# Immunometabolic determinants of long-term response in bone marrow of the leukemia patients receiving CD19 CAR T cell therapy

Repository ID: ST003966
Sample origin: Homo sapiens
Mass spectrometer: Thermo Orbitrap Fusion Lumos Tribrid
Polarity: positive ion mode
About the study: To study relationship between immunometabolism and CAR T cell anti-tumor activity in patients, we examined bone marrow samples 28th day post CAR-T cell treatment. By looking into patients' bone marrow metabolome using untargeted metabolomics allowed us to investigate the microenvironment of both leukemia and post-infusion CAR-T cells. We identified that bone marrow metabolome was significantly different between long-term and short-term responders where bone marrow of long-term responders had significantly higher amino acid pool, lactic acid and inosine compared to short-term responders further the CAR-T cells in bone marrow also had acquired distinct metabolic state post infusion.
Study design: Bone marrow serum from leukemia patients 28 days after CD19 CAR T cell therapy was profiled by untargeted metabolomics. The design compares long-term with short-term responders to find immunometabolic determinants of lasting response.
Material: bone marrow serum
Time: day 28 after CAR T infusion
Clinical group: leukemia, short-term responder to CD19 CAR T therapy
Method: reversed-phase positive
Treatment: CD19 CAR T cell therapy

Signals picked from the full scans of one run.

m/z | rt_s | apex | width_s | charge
595.3500 | 674 | 1.3e6 | 7 | -
744.9174 | 674 | 1.3e6 | 8 | -
870.9979 | 674 | 1.2e6 | 6 | -
836.1789 | 674 | 1.1e6 | 6 | -
738.9144 | 674 | 1.1e6 | 4 | -
101.0115 | 674 | 1.1e6 | 10 | -
894.1198 | 674 | 1.0e6 | 5 | -
786.3457 | 675 | 2.3e6 | 9 | -
680.8790 | 675 | 1.9e6 | 9 | -
806.7594 | 675 | 1.9e6 | 4 | -
797.9539 | 675 | 1.5e6 | 12 | -
675.1382 | 675 | 1.5e6 | 6 | -
770.5320 | 675 | 1.4e6 | 5 | -
759.5293 | 675 | 1.3e6 | 12 | -
714.4972 | 675 | 1.3e6 | 7 | -
864.5967 | 675 | 1.2e6 | 7 | -
217.1047 | 675 | 1.2e6 | 22 | -
750.5199 | 675 | 1.0e6 | 7 | -
706.6590 | 675 | 1.0e6 | 6 | -
758.3711 | 675 | 8.2e5 | 4 | -
491.3708 | 675 | 3.6e6 | 7 | -
526.3064 | 675 | 2.7e6 | 3 | -
178.2901 | 675 | 2.6e6 | 8 | -
433.3675 | 675 | 2.6e6 | 4 | -
755.5216 | 675 | 2.5e6 | 4 | -
809.5621 | 675 | 2.5e6 | 4 | 2
718.9028 | 675 | 1.8e6 | 7 | -
730.3103 | 675 | 1.8e6 | 12 | -
748.1216 | 675 | 1.7e6 | 13 | -
689.8135 | 675 | 1.2e6 | 7 | -
730.1113 | 675 | 1.1e6 | 4 | -
758.5284 | 675 | 1.1e6 | 9 | -
598.3645 | 676 | 2.8e6 | 2 | -
730.5101 | 676 | 2.1e6 | 7 | -
824.5721 | 676 | 1.8e6 | 19 | -
699.4849 | 676 | 1.8e6 | 11 | -
701.2921 | 676 | 1.8e6 | 6 | -
788.7482 | 676 | 1.7e6 | 14 | -
710.2984 | 676 | 1.4e6 | 5 | -
724.5035 | 676 | 1.4e6 | 7 | -
541.4472 | 676 | 1.4e6 | 4 | -
748.3208 | 676 | 1.3e6 | 9 | -
870.5949 | 676 | 1.2e6 | 4 | -
762.2854 | 676 | 1.1e6 | 6 | -
797.3530 | 676 | 1.1e6 | 6 | -
805.5547 | 676 | 1.0e6 | 11 | -
281.2475 | 676 | 1.0e6 | 2 | -
726.5037 | 676 | 1.0e6 | 4 | -
919.6347 | 676 | 8.8e5 | 5 | -
797.5528 | 676 | 1.9e6 | 10 | -
759.9306 | 676 | 1.8e6 | 9 | -
142.9912 | 676 | 1.8e6 | 29 | -
768.7351 | 676 | 1.7e6 | 9 | -
777.3398 | 676 | 1.7e6 | 12 | -
787.8024 | 676 | 1.2e6 | 11 | -
145.9544 | 676 | 1.2e6 | 44 | -
292.8877 | 676 | 1.2e6 | 3 | -
777.7423 | 676 | 1.2e6 | 10 | -
874.0005 | 676 | 1.0e6 | 3 | -
908.6274 | 676 | 8.4e5 | 8 | -
755.3557 | 677 | 2.2e6 | 6 | -
738.5112 | 677 | 1.6e6 | 13 | -
674.9718 | 677 | 1.3e6 | 3 | -
772.8673 | 677 | 1.3e6 | 6 | -
736.3120 | 677 | 1.3e6 | 8 | -
738.3450 | 677 | 1.2e6 | 8 | -
865.1970 | 677 | 1.2e6 | 5 | -
671.8739 | 677 | 1.2e6 | 6 | -
665.4614 | 677 | 1.1e6 | 6 | -
698.4880 | 677 | 1.1e6 | 2 | -
111.0804 | 677 | 9.9e5 | 26 | -
781.5555 | 677 | 9.2e5 | 4 | -
743.5132 | 677 | 9.0e5 | 5 | -
100.0140 | 677 | 2.5e6 | 20 | -
798.1553 | 677 | 1.6e6 | 6 | -
806.3581 | 677 | 1.5e6 | 17 | -
835.9783 | 677 | 1.3e6 | 12 | -
755.6896 | 677 | 1.3e6 | 13 | -
750.9238 | 677 | 1.3e6 | 7 | -
714.1625 | 677 | 1.2e6 | 5 | -
775.5325 | 677 | 1.1e6 | 8 | -
788.0520 | 677 | 1.1e6 | 5 | -
794.3803 | 677 | 1.1e6 | 4 | -
770.1989 | 677 | 1.1e6 | 9 | -
719.4948 | 677 | 1.0e6 | 3 | -
818.3681 | 677 | 1.0e6 | 11 | -
188.9786 | 677 | 9.4e5 | 17 | -
284.9109 | 677 | 9.3e5 | 10 | -
797.7538 | 678 | 1.8e6 | 4 | -
768.3341 | 678 | 1.7e6 | 9 | -
692.4862 | 678 | 1.6e6 | 15 | -
835.7786 | 678 | 1.5e6 | 11 | -
682.4762 | 678 | 1.3e6 | 4 | -
721.9074 | 678 | 1.3e6 | 5 | -
844.9842 | 678 | 1.2e6 | 3 | -
779.5374 | 678 | 1.1e6 | 9 | 3
712.4971 | 678 | 9.7e5 | 7 | -
765.1964 | 678 | 9.7e5 | 5 | -
795.5494 | 678 | 9.3e5 | 6 | -
768.5347 | 678 | 2.3e6 | 7 | 1
733.5123 | 678 | 2.0e6 | 9 | -
788.9483 | 678 | 1.6e6 | 21 | -
789.1490 | 678 | 1.6e6 | 11 | -
723.6694 | 678 | 8.8e5 | 4 | -
759.7297 | 679 | 1.8e6 | 12 | -
228.1959 | 679 | 1.7e6 | 4 | -
226.1804 | 679 | 1.4e6 | 9 | -
826.9727 | 679 | 1.4e6 | 15 | -
771.5392 | 679 | 1.3e6 | 18 | -
865.5937 | 679 | 1.3e6 | 13 | -
789.5439 | 679 | 1.2e6 | 17 | -
706.8257 | 679 | 1.2e6 | 7 | -
699.3206 | 679 | 1.2e6 | 4 | -
738.1765 | 679 | 1.1e6 | 8 | -
714.3298 | 679 | 9.4e5 | 6 | -
864.7968 | 679 | 9.2e5 | 4 | -
153.0910 | 679 | 8.1e5 | 10 | -
897.6204 | 680 | 1.9e6 | 5 | -
730.7117 | 680 | 1.6e6 | 10 | -
748.0211 | 680 | 1.4e6 | 15 | -
779.9420 | 680 | 1.3e6 | 4 | -
872.1040 | 680 | 1.2e6 | 5 | -
850.0925 | 680 | 1.0e6 | 6 | -
873.6004 | 680 | 9.7e5 | 11 | -
109.1012 | 680 | 9.4e5 | 21 | -
713.4960 | 680 | 9.3e5 | 5 | -
278.1386 | 680 | 2.0e6 | 31 | -
716.4988 | 680 | 1.9e6 | 6 | -
787.5466 | 680 | 1.5e6 | 10 | -
537.4130 | 680 | 1.4e6 | 3 | -
885.6089 | 680 | 1.2e6 | 7 | -
400.2330 | 680 | 9.0e5 | 26 | -
449.3621 | 680 | 8.3e5 | 8 | -
469.3886 | 681 | 4.4e6 | 3 | 1
459.2659 | 681 | 2.2e6 | 3 | -
504.3199 | 681 | 2.1e6 | 4 | -
780.1435 | 681 | 1.9e6 | 14 | -
416.2644 | 681 | 1.7e6 | 29 | -
838.5823 | 681 | 1.7e6 | 10 | -
882.6079 | 681 | 1.5e6 | 23 | -
433.3675 | 681 | 1.4e6 | 5 | -
339.1413 | 681 | 1.3e6 | 13 | -
430.2436 | 681 | 1.2e6 | 25 | -
777.0424 | 681 | 1.1e6 | 6 | -
395.1675 | 681 | 1.1e6 | 5 | -
781.5552 | 681 | 1.0e6 | 13 | -
847.3848 | 681 | 1.0e6 | 5 | -
558.4725 | 681 | 3.4e6 | 3 | 1
575.4666 | 681 | 3.1e6 | 9 | -
794.5494 | 681 | 2.1e6 | 17 | -
464.2847 | 681 | 2.0e6 | 15 | -
348.2016 | 681 | 1.9e6 | 16 | -
281.2476 | 681 | 1.9e6 | 2 | -
541.3862 | 681 | 1.7e6 | 9 | -
439.2303 | 681 | 1.7e6 | 13 | -
299.2584 | 681 | 1.7e6 | 2 | -
772.5338 | 681 | 1.6e6 | 6 | -
742.1197 | 681 | 1.5e6 | 7 | -
489.3553 | 681 | 1.4e6 | 7 | -
586.5038 | 681 | 1.4e6 | 5 | -
838.3796 | 681 | 1.3e6 | 11 | -
498.4515 | 681 | 1.3e6 | 6 | -
830.5690 | 681 | 1.3e6 | 22 | -
409.2200 | 681 | 1.2e6 | 10 | -
514.4465 | 681 | 1.2e6 | 9 | -
557.4573 | 681 | 1.2e6 | 19 | -
423.1992 | 681 | 1.1e6 | 12 | -
575.2551 | 681 | 9.8e5 | 9 | -
355.1730 | 681 | 9.7e5 | 5 | -
501.3942 | 681 | 9.2e5 | 6 | -
765.0289 | 681 | 9.0e5 | 5 | 3
325.2008 | 681 | 8.9e5 | 18 | -
416.2282 | 681 | 8.8e5 | 20 | -
395.2203 | 682 | 5.8e6 | 4 | 1
519.4038 | 682 | 2.2e6 | 6 | -
475.3764 | 682 | 1.6e6 | 6 | -
750.7252 | 682 | 1.4e6 | 17 | -
875.3611 | 682 | 1.3e6 | 4 | -
490.3011 | 682 | 1.3e6 | 33 | -
598.3645 | 682 | 1.2e6 | 4 | -
612.5194 | 682 | 1.2e6 | 8 | -
436.2540 | 682 | 1.1e6 | 18 | -
853.1881 | 682 | 9.9e5 | 7 | -
460.2538 | 682 | 9.8e5 | 18 | -
742.5187 | 682 | 9.6e5 | 5 | -
285.0945 | 682 | 8.8e5 | 16 | -
516.3167 | 682 | 8.5e5 | 15 | -
118.0651 | 683 | 2.0e6 | 29 | -
923.6373 | 683 | 1.6e6 | 7 | -
367.1727 | 683 | 1.6e6 | 11 | -
758.3709 | 683 | 1.4e6 | 3 | -
458.2749 | 683 | 1.2e6 | 25 | -
515.3705 | 683 | 1.2e6 | 6 | -
320.2069 | 683 | 1.2e6 | 16 | -
780.3427 | 683 | 1.2e6 | 10 | -
295.1155 | 683 | 1.2e6 | 22 | -
824.3254 | 683 | 1.1e6 | 5 | -
818.5663 | 683 | 1.1e6 | 7 | -
497.2723 | 683 | 1.1e6 | 9 | -
860.8487 | 683 | 9.6e5 | 8 | -
235.1807 | 683 | 9.0e5 | 41 | -
741.9198 | 683 | 8.5e5 | 7 | -
365.1939 | 683 | 8.5e5 | 6 | -
532.3119 | 683 | 8.2e5 | 13 | -
809.3620 | 683 | 1.9e6 | 6 | -
462.3062 | 683 | 1.8e6 | 19 | -
593.4771 | 683 | 1.8e6 | 9 | -
364.2331 | 683 | 1.6e6 | 13 | -
576.4696 | 683 | 1.5e6 | 4 | -
788.5461 | 683 | 1.4e6 | 17 | -
411.1993 | 683 | 1.4e6 | 14 | -
217.1047 | 683 | 1.2e6 | 16 | -
392.2646 | 683 | 1.2e6 | 14 | -
444.2591 | 683 | 1.2e6 | 14 | -
423.2360 | 683 | 1.1e6 | 8 | -
823.5668 | 683 | 9.8e5 | 4 | -
405.2675 | 683 | 9.4e5 | 7 | -
379.1730 | 683 | 9.3e5 | 11 | -
638.5356 | 683 | 9.2e5 | 12 | -
486.3062 | 683 | 8.8e5 | 8 | -
402.2123 | 683 | 8.7e5 | 6 | -
460.2906 | 684 | 1.9e6 | 21 | -
392.2280 | 684 | 1.9e6 | 14 | -
374.2172 | 684 | 1.7e6 | 13 | -
334.2225 | 684 | 1.7e6 | 18 | -
610.5041 | 684 | 1.7e6 | 8 | -
304.1757 | 684 | 1.4e6 | 29 | -
847.7872 | 684 | 1.4e6 | 8 | -
350.2174 | 684 | 1.3e6 | 20 | -
740.5203 | 684 | 9.5e5 | 10 | -
453.2462 | 684 | 8.6e5 | 7 | -
353.1570 | 684 | 2.0e6 | 10 | -
402.2487 | 684 | 2.0e6 | 23 | -
360.2017 | 684 | 1.6e6 | 17 | -
314.1964 | 684 | 1.5e6 | 30 | -
425.2147 | 684 | 1.5e6 | 12 | -
430.2799 | 684 | 1.3e6 | 22 | -
829.7748 | 684 | 1.1e6 | 5 | -
405.3727 | 684 | 9.0e5 | 4 | -
420.2593 | 685 | 3.4e6 | 18 | -
381.1883 | 685 | 1.8e6 | 15 | -
463.3762 | 685 | 1.5e6 | 4 | -
337.1626 | 685 | 1.2e6 | 9 | -
415.3418 | 685 | 1.1e6 | 3 | -
325.1629 | 685 | 9.2e5 | 17 | -
306.1914 | 685 | 8.8e5 | 4 | -
178.2894 | 685 | 3.6e6 | 3 | -
535.3973 | 685 | 2.9e6 | 6 | 1
404.2280 | 685 | 1.6e6 | 15 | -
766.5369 | 685 | 1.2e6 | 23 | -
266.1387 | 685 | 1.1e6 | 30 | -
492.3166 | 685 | 1.1e6 | 15 | -
856.3919 | 685 | 8.4e5 | 7 | -
318.1913 | 686 | 4.9e6 | 23 | -
332.2069 | 686 | 3.7e6 | 16 | -
473.2813 | 686 | 3.7e6 | 3 | 1
418.2437 | 686 | 2.3e6 | 12 | -
518.3377 | 686 | 2.0e6 | 3 | -
397.1835 | 686 | 1.6e6 | 10 | -
771.1381 | 686 | 1.4e6 | 14 | -
174.9568 | 686 | 1.4e6 | 9 | -
338.3417 | 686 | 1.4e6 | 3 | -
477.3938 | 686 | 1.3e6 | 10 | -
541.4459 | 686 | 1.3e6 | 2 | -
441.2094 | 686 | 1.2e6 | 7 | -
378.2486 | 686 | 1.2e6 | 18 | -
488.2852 | 686 | 1.2e6 | 11 | -
406.3291 | 686 | 1.1e6 | 3 | -
288.1808 | 686 | 1.1e6 | 28 | -
867.8019 | 686 | 1.0e6 | 10 | -
726.3600 | 686 | 1.0e6 | 3 | -
533.3815 | 686 | 1.0e6 | 5 | -
346.1860 | 686 | 9.9e5 | 14 | -
437.2144 | 686 | 8.5e5 | 9 | -
504.2806 | 686 | 8.5e5 | 12 | -
483.2565 | 686 | 8.5e5 | 11 | -
386.2173 | 686 | 8.2e5 | 11 | -
577.4823 | 686 | 5.3e6 | 6 | 1
617.4742 | 686 | 4.8e6 | 5 | 1
390.2487 | 686 | 3.9e6 | 23 | 1
404.2644 | 686 | 3.9e6 | 22 | -
362.2173 | 686 | 3.8e6 | 18 | 1
561.4124 | 686 | 3.4e6 | 4 | 1
589.4442 | 686 | 3.1e6 | 5 | 1
724.3616 | 686 | 2.7e6 | 3 | -
302.1965 | 686 | 2.4e6 | 29 | -
714.3323 | 686 | 2.4e6 | 2 | -
406.2436 | 686 | 2.3e6 | 11 | -
388.2330 | 686 | 2.0e6 | 19 | -
679.4394 | 686 | 1.9e6 | 3 | -
716.3300 | 686 | 1.8e6 | 4 | -
344.2067 | 686 | 1.7e6 | 26 | -
339.1813 | 686 | 1.6e6 | 5 | -
448.2541 | 686 | 1.6e6 | 27 | -
388.2695 | 686 | 1.6e6 | 25 | -
300.1808 | 686 | 1.6e6 | 25 | -
962.6105 | 686 | 1.5e6 | 2 | -
358.2224 | 686 | 1.5e6 | 31 | -
613.4438 | 686 | 1.5e6 | 10 | -
390.2123 | 686 | 1.4e6 | 12 | -
450.2697 | 686 | 1.2e6 | 13 | -
348.2380 | 686 | 1.2e6 | 18 | -
960.6111 | 686 | 1.2e6 | 3 | -
384.3469 | 686 | 9.0e5 | 2 | -
253.1046 | 686 | 8.7e5 | 6 | -
376.2329 | 687 | 4.6e6 | 15 | -
517.3863 | 687 | 3.6e6 | 3 | 1
482.3241 | 687 | 3.5e6 | 12 | 1
434.2748 | 687 | 2.4e6 | 18 | -
495.4044 | 687 | 2.2e6 | 3 | -
383.2047 | 687 | 2.1e6 | 8 | -
545.4180 | 687 | 2.0e6 | 5 | -
543.4015 | 687 | 1.9e6 | 6 | -
448.2905 | 687 | 1.7e6 | 26 | -
633.4698 | 687 | 1.5e6 | 11 | -
478.3009 | 687 | 1.5e6 | 21 | -
474.3061 | 687 | 1.4e6 | 19 | -
434.2385 | 687 | 1.2e6 | 12 | -
446.3113 | 687 | 1.2e6 | 18 | -
731.5014 | 687 | 1.1e6 | 6 | -
488.3217 | 687 | 1.1e6 | 18 | -
810.6008 | 687 | 1.1e6 | 10 | -
534.3272 | 687 | 1.1e6 | 39 | -
409.1835 | 687 | 1.0e6 | 9 | -
369.1886 | 687 | 1.0e6 | 10 | -
408.2595 | 687 | 9.6e5 | 16 | -
640.5502 | 687 | 9.5e5 | 7 | -
805.5556 | 687 | 9.4e5 | 3 | -
502.3014 | 687 | 9.0e5 | 14 | -
518.2961 | 687 | 8.9e5 | 14 | -
455.2252 | 687 | 8.9e5 | 10 | -
506.3319 | 687 | 8.8e5 | 15 | -
481.2779 | 687 | 8.6e5 | 3 | -
778.5355 | 687 | 8.5e5 | 6 | -
123.0804 | 688 | 6.2e6 | 33 | -
346.2224 | 688 | 4.5e6 | 27 | 1
360.2381 | 688 | 2.8e6 | 28 | -
446.2748 | 688 | 2.3e6 | 25 | -
476.2854 | 688 | 2.1e6 | 14 | -
374.2536 | 688 | 2.1e6 | 30 | -
432.2592 | 688 | 2.0e6 | 27 | -
418.2800 | 688 | 1.9e6 | 15 | -
462.2699 | 688 | 1.7e6 | 19 | -
779.9431 | 688 | 1.6e6 | 9 | -
876.8057 | 688 | 1.5e6 | 4 | -
558.4725 | 688 | 1.4e6 | 2 | 1
330.1911 | 688 | 1.3e6 | 29 | -
316.2120 | 688 | 1.3e6 | 22 | -
432.2956 | 688 | 1.3e6 | 28 | -
309.1312 | 688 | 1.3e6 | 13 | -
474.2696 | 688 | 1.2e6 | 20 | -
492.2806 | 688 | 1.2e6 | 19 | -
372.2380 | 688 | 1.2e6 | 20 | -
849.8432 | 688 | 1.1e6 | 7 | -
344.2431 | 688 | 1.1e6 | 13 | -
444.2957 | 688 | 1.1e6 | 29 | -
467.2252 | 688 | 1.0e6 | 7 | -
534.2557 | 688 | 1.0e6 | 7 | -
472.2904 | 688 | 1.0e6 | 14 | -
421.2202 | 688 | 9.7e5 | 6 | -
511.2517 | 688 | 9.0e5 | 5 | -
502.3378 | 688 | 8.9e5 | 15 | -
512.4312 | 688 | 8.8e5 | 4 | -
341.1950 | 688 | 8.7e5 | 5 | -
876.4057 | 688 | 8.6e5 | 7 | -
133.1012 | 688 | 8.5e5 | 8 | -
562.3585 | 688 | 8.4e5 | 5 | -
791.5530 | 688 | 2.7e6 | 8 | -
783.1478 | 688 | 1.5e6 | 6 | -
847.5857 | 688 | 1.5e6 | 6 | -
797.5534 | 688 | 1.3e6 | 8 | -
750.9252 | 688 | 1.2e6 | 8 | -
818.1668 | 688 | 1.0e6 | 4 | -
809.3617 | 688 | 9.9e5 | 10 | -
709.1617 | 688 | 9.1e5 | 5 | -
772.5320 | 688 | 8.8e5 | 4 | -
484.2547 | 688 | 8.5e5 | 18 | -
733.5129 | 689 | 2.3e6 | 9 | -
809.7661 | 689 | 1.8e6 | 11 | -
800.3565 | 689 | 1.8e6 | 5 | -
759.5294 | 689 | 1.7e6 | 7 | -
791.9517 | 689 | 1.6e6 | 3 | -
800.7574 | 689 | 1.6e6 | 6 | -
827.8289 | 689 | 1.5e6 | 10 | -
858.9938 | 689 | 1.5e6 | 7 | -
330.2276 | 689 | 1.4e6 | 29 | -
762.7342 | 689 | 1.4e6 | 9 | -
800.5554 | 689 | 1.4e6 | 10 | -
999.2884 | 689 | 1.3e6 | 17 | 1
864.6019 | 689 | 1.3e6 | 8 | -
829.9761 | 689 | 1.2e6 | 11 | -
759.7288 | 689 | 1.1e6 | 5 | -
800.9588 | 689 | 1.1e6 | 4 | -
829.7757 | 689 | 1.0e6 | 8 | -
816.8232 | 689 | 1.0e6 | 9 | -
421.3675 | 689 | 9.2e5 | 3 | -
853.5937 | 689 | 9.1e5 | 13 | -
853.3465 | 689 | 9.0e5 | 5 | -
791.7520 | 689 | 1.8e6 | 5 | -
712.7006 | 689 | 1.4e6 | 8 | -
